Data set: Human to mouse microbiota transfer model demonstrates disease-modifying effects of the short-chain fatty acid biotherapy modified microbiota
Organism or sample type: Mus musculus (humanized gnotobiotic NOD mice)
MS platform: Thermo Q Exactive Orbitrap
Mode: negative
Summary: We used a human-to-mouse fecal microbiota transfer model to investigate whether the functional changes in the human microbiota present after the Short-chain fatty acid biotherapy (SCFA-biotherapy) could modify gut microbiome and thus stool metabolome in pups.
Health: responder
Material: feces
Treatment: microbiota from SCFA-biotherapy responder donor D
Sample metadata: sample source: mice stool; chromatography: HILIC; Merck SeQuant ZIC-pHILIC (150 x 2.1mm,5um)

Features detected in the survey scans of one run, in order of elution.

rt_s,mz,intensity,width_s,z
837,232.008,4.9e5,19,-
838,181.072,2.1e6,19,1
838,224.068,1.3e6,17,1
839,341.135,3.5e5,27,-
839,263.088,3.3e5,14,-
840,405.151,5.2e5,36,-
840,350.158,5.1e5,17,-
840,175.061,4.2e5,69,-
841,176.056,1.2e6,25,-
841,371.158,6.0e5,20,-
842,126.530,3.1e5,22,-
842,231.071,3.1e5,70,-
842,202.036,5.2e5,32,-
842,207.033,3.5e5,40,-
844,414.199,5.7e5,15,-
844,161.999,3.8e5,22,-
845,255.070,1.5e6,26,1
845,273.074,3.8e5,36,-
846,190.051,8.0e5,22,-
846,333.028,7.2e5,17,-
846,222.098,5.7e5,25,-
846,247.130,4.6e5,16,-
847,203.067,2.8e6,16,-
847,231.051,7.3e5,108,-
847,181.029,6.9e5,29,-
847,146.061,6.5e5,16,-
848,385.093,2.4e6,19,1
848,217.119,9.1e5,16,-
848,203.056,7.7e5,30,-
848,403.103,3.4e5,14,-
848,285.028,3.3e5,16,-
849,209.066,5.8e5,35,-
850,90.971,1.0e6,110,-
850,268.104,8.8e5,14,-
850,261.109,4.9e5,37,-
850,185.057,4.0e5,26,-
851,267.099,2.7e6,15,-
851,223.109,1.8e6,14,1
851,248.077,1.2e6,63,-
851,158.046,3.6e5,27,-
852,335.146,7.6e5,16,-
852,472.159,6.8e5,17,-
852,295.130,5.7e5,14,-
852,202.083,3.6e5,16,-
853,96.970,1.3e6,19,-
853,231.098,9.7e5,47,-
853,251.140,3.1e5,16,-
853,94.981,2.1e6,27,-
853,329.030,1.3e6,15,1
853,314.086,1.1e6,18,-
853,281.126,8.4e5,16,-
853,259.057,3.8e5,16,-
854,288.121,1.2e6,18,1
854,319.115,8.9e5,22,1
854,311.123,4.3e5,17,-
854,146.061,3.4e5,15,-
854,197.055,3.3e5,39,-
855,245.043,6.0e5,19,-
855,800.250,3.3e5,19,2
855,401.120,3.2e5,19,-
856,392.194,8.0e5,16,-
856,164.011,6.3e5,17,-
857,305.087,1.9e6,39,-
857,487.305,1.4e6,24,-
857,509.093,6.6e5,23,1
857,490.169,5.6e5,19,1
857,377.168,4.1e5,14,-
858,207.992,1.9e6,20,-
858,330.107,5.8e5,21,-
858,301.068,4.3e5,14,-
859,218.067,1.5e6,73,-
859,269.114,1.3e6,19,-
859,344.005,6.9e5,14,-
859,157.014,4.5e5,28,-
860,164.048,7.3e5,24,-
860,289.052,3.9e5,36,-
860,866.269,3.4e5,25,1
860,267.135,3.1e5,16,-
861,329.103,3.1e6,25,-
861,320.044,7.7e5,30,-
861,340.125,4.3e5,26,-
861,237.124,3.8e5,24,-
862,94.980,2.1e6,5,-
862,250.093,8.7e5,19,-
862,98.967,7.9e5,18,-
862,485.150,4.9e5,68,-
862,489.302,4.0e5,24,-
862,428.168,3.3e5,31,-
863,328.090,2.7e6,19,-
863,96.970,2.1e6,17,-
863,274.128,6.8e5,19,-
863,250.039,5.3e5,24,-
863,285.112,5.1e5,20,-
863,289.069,4.7e5,14,-
863,131.046,4.1e5,18,-
863,368.156,3.1e5,17,-
863,188.024,4.7e5,10,-
864,299.136,2.2e6,18,-
864,256.094,7.8e5,20,-
864,332.146,6.5e5,19,-
864,253.093,4.7e5,20,-
864,146.055,3.5e5,10,-
865,196.028,2.2e6,23,1
865,170.046,6.8e5,23,-
865,285.085,5.9e5,14,-
865,182.057,5.9e5,14,-
865,336.072,4.2e5,40,-
865,215.067,3.7e5,36,-
865,866.773,3.3e5,7,-
866,144.067,1.5e6,28,-
866,382.198,4.4e5,18,-
866,254.078,3.9e5,16,-
867,237.061,1.1e6,54,-
867,174.077,6.3e5,42,-
867,138.067,3.1e5,15,-
868,222.044,1.9e6,41,-
868,389.073,1.2e6,20,-
868,206.057,1.0e6,36,-
868,470.143,7.7e5,16,-
868,331.079,4.4e5,6,-
868,452.140,4.2e5,31,-
868,171.030,4.2e5,21,-
868,323.056,3.3e5,17,-
869,230.067,2.5e6,68,-
869,255.051,1.4e6,26,-
869,260.077,1.2e6,53,-
869,444.136,4.9e5,22,-
869,267.029,4.9e5,19,-
869,275.076,4.1e5,26,-
869,162.077,3.9e5,16,-
869,311.099,3.2e5,21,-
870,243.062,1.1e6,27,-
870,249.097,6.6e5,32,-
870,371.121,5.1e5,49,-
870,932.290,4.2e5,15,2
870,381.082,4.0e5,26,-
870,344.110,4.0e5,22,-
870,383.099,3.9e5,17,-
870,167.035,3.7e5,29,-
871,187.025,7.6e5,17,-
871,286.105,5.1e5,25,-
871,258.109,3.5e5,22,-
872,173.045,5.9e5,17,-
872,146.069,5.6e5,5,-
872,123.061,5.3e5,17,-
872,145.051,4.1e5,52,-
872,298.115,3.7e5,12,-
872,220.028,3.3e5,18,-
873,94.980,2.6e6,11,-
873,216.051,2.1e6,36,-
873,244.082,8.1e5,27,-
873,288.071,4.6e5,13,-
873,430.156,3.8e5,26,-
873,321.080,3.4e5,26,-
874,201.039,9.6e5,32,-
874,619.106,7.5e5,15,-
874,367.105,7.2e5,20,-
874,176.044,5.9e5,16,-
874,226.083,5.3e5,14,-
874,221.078,4.8e5,38,-
874,431.178,3.2e5,18,-
874,238.039,1.5e6,17,-
874,121.029,1.4e6,20,-
874,225.061,6.5e5,22,-
874,334.125,5.2e5,11,-
874,404.177,3.6e5,16,-
874,425.167,3.4e5,23,-
874,291.156,3.3e5,24,-
874,215.115,3.2e5,16,-
875,242.052,1.1e6,24,-
875,205.071,1.1e6,28,-
875,210.040,7.5e5,33,-
875,331.163,7.0e5,16,-
875,414.161,5.2e5,26,-
875,415.172,4.2e5,23,-
875,195.064,3.3e5,18,-
875,449.130,3.2e5,36,-
876,270.061,1.1e6,24,-
876,285.028,9.3e5,21,-
876,239.077,8.7e5,36,-
876,301.104,4.2e5,27,-
876,85.029,4.1e5,43,-
876,1003.194,3.8e5,23,-
876,215.024,3.8e5,16,-
877,164.072,1.4e6,18,-
877,314.101,8.0e5,24,-
877,206.067,3.8e5,20,-
877,245.028,3.2e5,15,-
878,146.023,1.2e6,5,-
878,228.118,8.0e5,23,-
878,269.066,5.4e5,33,-
878,87.008,5.4e5,20,-
878,259.012,3.7e5,20,-
879,314.135,2.6e6,16,1
879,223.109,1.3e6,13,-
879,278.088,1.0e6,30,-
879,309.109,3.2e5,23,-
880,225.007,1.1e6,36,-
880,227.023,6.4e5,24,-
880,446.179,5.4e5,26,-
